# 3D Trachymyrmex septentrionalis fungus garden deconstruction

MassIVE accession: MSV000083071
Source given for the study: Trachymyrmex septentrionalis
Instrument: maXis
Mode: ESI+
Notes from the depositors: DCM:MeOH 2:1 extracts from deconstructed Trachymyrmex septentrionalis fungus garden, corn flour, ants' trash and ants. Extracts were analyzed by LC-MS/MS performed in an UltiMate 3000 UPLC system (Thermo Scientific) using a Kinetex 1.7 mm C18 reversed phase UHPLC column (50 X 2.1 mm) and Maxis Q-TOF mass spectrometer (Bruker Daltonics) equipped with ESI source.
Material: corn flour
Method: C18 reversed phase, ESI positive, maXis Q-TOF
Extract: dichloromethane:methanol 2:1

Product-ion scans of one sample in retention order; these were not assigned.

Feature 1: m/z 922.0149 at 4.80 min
strong (>30%): 305.1711 922.0063
medium (5-30%): 188.1100 219.0960 301.1390 302.1380 353.2372
weak (<5%): 129.1007 135.0059 178.0563 187.1475 214.0674 257.1088 257.1282 271.1762 295.2070 303.2003 306.1718 358.1805 375.2169 424.1019 533.9830 541.2529 561.5978 644.0144 755.3434 861.2612

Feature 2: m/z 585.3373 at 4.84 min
strong (>30%): 202.1076 216.1238 324.2170 371.2152
medium (5-30%): 102.0911 115.0449 123.1179 159.0654 162.0728 217.1275 228.1263 284.1812 325.2219 326.2007 331.1816 372.2111 455.9836 558.0194 585.3365
weak (<5%): 103.0748 157.1082 176.0910 204.9797 242.1402 255.1573 325.1897 475.9877 493.9983 559.0059

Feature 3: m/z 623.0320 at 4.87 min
strong (>30%): 477.9896 540.0067 558.0170 623.0326
medium (5-30%): 289.9445 331.9530 351.9607 373.9642 393.9701 413.9763 415.9720 455.9875 457.9844 475.9942 478.9870 541.0093
weak (<5%): 269.9394 287.9500 329.9583 353.9547 395.9671

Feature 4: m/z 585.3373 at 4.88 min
strong (>30%): 216.1238 558.0096
medium (5-30%): 102.0945 115.0387 125.9964 140.1475 143.0980 159.0666 163.1109 175.1176 176.0908 185.9687 202.1109 217.1275 242.9019 268.9890 269.9886 292.9794 324.2229 331.9664 333.1744 369.1960 371.2039 393.9772 455.9884 467.1911 475.9918 491.0464 493.9441 503.0443
weak (<5%): 123.1133 265.0945 266.8820 267.0587 351.9496 561.3315

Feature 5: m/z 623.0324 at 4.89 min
strong (>30%): 477.9900 540.0068 558.0171 623.0323
medium (5-30%): 287.9485 289.9441 331.9536 351.9618 393.9711 413.9767 415.9727 455.9880 457.9849 475.9941 541.0091
weak (<5%): 290.9283 291.9387 333.9501 353.9570 373.9638 478.9886

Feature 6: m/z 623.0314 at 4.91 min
strong (>30%): 477.9899 540.0065 558.0183 623.0333
medium (5-30%): 289.9445 331.9552 351.9609 353.9563 393.9715 413.9778 415.9729 455.9866 457.9843 475.9953 541.0097
weak (<5%): 125.9931 269.9379 287.9473 291.9403 333.9498 373.9643 395.9657 478.9886

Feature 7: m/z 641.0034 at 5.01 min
strong (>30%): 602.0209
medium (5-30%): 99.0517 231.0610 333.9456 355.1683 360.0049 376.8475 377.9699 378.1862 393.9793 411.0096 448.0760 515.0101 518.0031 540.0070 603.0094 603.0529 604.3589 622.0229 623.0176 641.0104

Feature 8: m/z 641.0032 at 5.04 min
strong (>30%): 602.0266
medium (5-30%): 103.0406 127.1126 152.8921 173.0310 175.0285 210.9286 216.1331 222.1951 226.9260 239.9608 241.1238 263.0813 325.1604 357.2469 368.2196 386.1981 395.0109 469.9457 495.2961 540.0118 545.0373 558.0219 582.0283 586.5151 599.9542 603.0344 640.9995

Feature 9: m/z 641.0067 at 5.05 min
strong (>30%): 602.0233
medium (5-30%): 408.9151 540.0100 582.0122 603.0225 623.4871 637.9614
weak (<5%): 204.0593 235.1690 245.9976 251.9698 349.1696 453.2246 466.9388 476.9940 516.3419 518.0149 519.1572 528.9799

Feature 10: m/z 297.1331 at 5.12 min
strong (>30%): 133.0665
medium (5-30%): 103.0568 105.0686 134.0708 145.0519 216.1238
weak (<5%): 123.1221 191.1512

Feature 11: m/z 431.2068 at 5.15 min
strong (>30%): 133.0666
medium (5-30%): 105.0735 107.0925 134.0716 362.2696
weak (<5%): 160.0661 219.0115

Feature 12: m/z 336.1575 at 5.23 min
strong (>30%): 124.1137 136.0517 138.0518
medium (5-30%): 123.0419 123.0760 123.1186 125.1173 128.1121 137.0495 145.0492 153.0695 164.0646 202.1084 205.1186 221.0279 230.8770 238.0648 242.1311 248.1198 273.1249 277.1954 320.1610 331.2127
weak (<5%): 302.2026

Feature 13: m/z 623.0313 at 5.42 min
strong (>30%): 477.9896 540.0073 558.0181 623.0336
medium (5-30%): 289.9450 331.9551 351.9610 393.9702 413.9751 415.9732 455.9865 457.9812 475.9933 541.0112
weak (<5%): 287.9452 290.9272 333.9490 353.9558 373.9646 395.9662 478.9917 559.0225

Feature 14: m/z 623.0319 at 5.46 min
strong (>30%): 477.9897 540.0060 558.0162 623.0312
medium (5-30%): 289.9432 331.9540 351.9601 353.9547 393.9712 413.9770 415.9736 455.9871 457.9839 475.9939 541.0101
weak (<5%): 287.9478 290.9290 333.9498 373.9650 478.9891 559.0194

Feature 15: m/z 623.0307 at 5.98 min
strong (>30%): 477.9888 540.0060 558.0162 623.0332
medium (5-30%): 289.9423 331.9543 351.9596 353.9554 393.9712 395.9673 413.9752 415.9709 455.9870 457.9839 475.9939 541.0070
weak (<5%): 269.9364 287.9478 290.9268 291.9383 329.9578 333.9498 373.9620 391.9766 478.9876

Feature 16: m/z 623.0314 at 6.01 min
strong (>30%): 477.9903 540.0060 558.0168 623.0331
medium (5-30%): 287.9458 289.9424 331.9522 351.9587 353.9543 393.9694 413.9769 415.9717 455.9879 457.9843 475.9936 478.9871 541.0087
weak (<5%): 269.9370 373.9625

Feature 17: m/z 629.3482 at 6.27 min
strong (>30%): 317.2087 339.1933 351.1869 369.1950 629.3508
medium (5-30%): 203.0547 318.2116 333.1777 334.1762 335.1862 335.2257 352.1834 370.1998 449.2826 450.3115 467.2937 468.2974 627.3856
weak (<5%): 333.1489 367.1446

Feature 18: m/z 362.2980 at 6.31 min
strong (>30%): 102.0948 123.1189 283.2615 302.1957 340.3197
medium (5-30%): 107.0879 124.1237 137.0677 140.1387 145.0537 202.1100 284.1789 284.2689 300.2927 303.2028 341.2430 341.3145
weak (<5%): 185.1769 203.1115 327.2381 340.8084

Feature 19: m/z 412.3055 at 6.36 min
strong (>30%): 202.1074 283.2602 340.3203
medium (5-30%): 119.0821 123.1170 129.1111 140.1460 141.0109 145.0478 155.0116 167.1701 202.0744 203.1151 225.0970 284.2616 300.2897 313.2675 324.2119 339.1868 341.2002 341.2416 341.3264 345.1204 377.1742 402.2055 403.2053
weak (<5%): 102.0962 109.1008 123.0830 146.0595 184.1762 240.2396 279.1617 306.1037 312.2592 313.0606

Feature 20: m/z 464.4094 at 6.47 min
strong (>30%): 307.2650 364.3192 365.3239 464.4100
medium (5-30%): 100.0865 102.0934 109.0664 168.0698 184.1667 308.2617 324.2913 325.3014 353.1992
weak (<5%): 122.9996 149.1314 161.1308 163.1184 165.9709 177.0907 208.1270 235.0995 239.0929 245.2258 260.1217 335.1906 366.3295

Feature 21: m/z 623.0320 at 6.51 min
strong (>30%): 477.9888 540.0061 623.0322
medium (5-30%): 289.9452 331.9543 351.9599 393.9720 413.9774 415.9707 455.9879 457.9818 475.9939 541.0073 558.0158
weak (<5%): 269.9362 287.9480 329.9569 333.9492 353.9554 395.9667 478.9898 559.0199

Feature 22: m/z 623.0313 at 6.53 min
strong (>30%): 477.9881 540.0060 558.0157 623.0314
medium (5-30%): 289.9437 331.9539 351.9607 353.9543 393.9706 413.9763 415.9726 455.9865 457.9842 475.9928 541.0093
weak (<5%): 287.9473 290.9265 291.9383 329.9565 333.9501 373.9645 391.9743 395.9650 478.9875 559.0223

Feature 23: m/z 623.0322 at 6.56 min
strong (>30%): 477.9893 540.0062 558.0151 623.0317
medium (5-30%): 289.9432 291.9391 331.9517 351.9605 373.9635 393.9716 395.9653 413.9762 415.9736 455.9885 457.9804 475.9933 478.9856 541.0103
weak (<5%): 333.9504 353.9557 559.0209

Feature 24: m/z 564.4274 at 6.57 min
strong (>30%): 364.3206
medium (5-30%): 102.0941 123.1173 307.2654 365.3203 366.3488 390.3309 564.4274
weak (<5%): 103.1017 109.1034 124.1219 177.0927 283.2813 324.2961 562.4515

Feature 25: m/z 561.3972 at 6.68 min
strong (>30%): 561.3945
weak (<5%): 119.0906 149.0867 179.1500 222.0474 259.0854 291.2289 340.3155 373.2153 403.2088

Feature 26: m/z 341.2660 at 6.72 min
strong (>30%): 283.2636 341.2667
medium (5-30%): 102.0953 132.9949 217.1221 237.1120 258.1695 284.2655
weak (<5%): 114.1305 123.0631 181.1178 195.1381 202.1133 209.1322 233.0968 277.1374 282.3264 302.1912 310.1465 324.3655 337.0911

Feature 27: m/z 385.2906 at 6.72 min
strong (>30%): 385.2879
medium (5-30%): 113.0985 145.0535 366.3430
weak (<5%): 116.0921 135.1160 144.1025 198.9925 202.1075 219.1587 233.1332 311.3386 325.3196 368.3555

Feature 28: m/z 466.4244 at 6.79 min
strong (>30%): 309.2792 366.3340 466.4239
medium (5-30%): 102.0921 123.1213 310.2845 326.3072 367.3361
weak (<5%): 392.3495

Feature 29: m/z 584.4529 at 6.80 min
strong (>30%): 340.3217 341.3212
medium (5-30%): 123.1198 124.1161 145.0487 202.1127 283.2599 342.3311 558.0023 584.4489
weak (<5%): 102.0950 122.1128 133.1043 145.0994 275.1823 284.2703 366.3373

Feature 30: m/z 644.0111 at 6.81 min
strong (>30%): 343.2227 344.2266
medium (5-30%): 110.0730 133.1062 163.0040 211.1442 282.1118 303.2333 333.0563 333.1952 335.2215 339.3029 340.3080 342.2188 345.2245 373.2287 602.0303
weak (<5%): 263.0739 322.2629 339.1850 347.2607 543.3119 644.0041
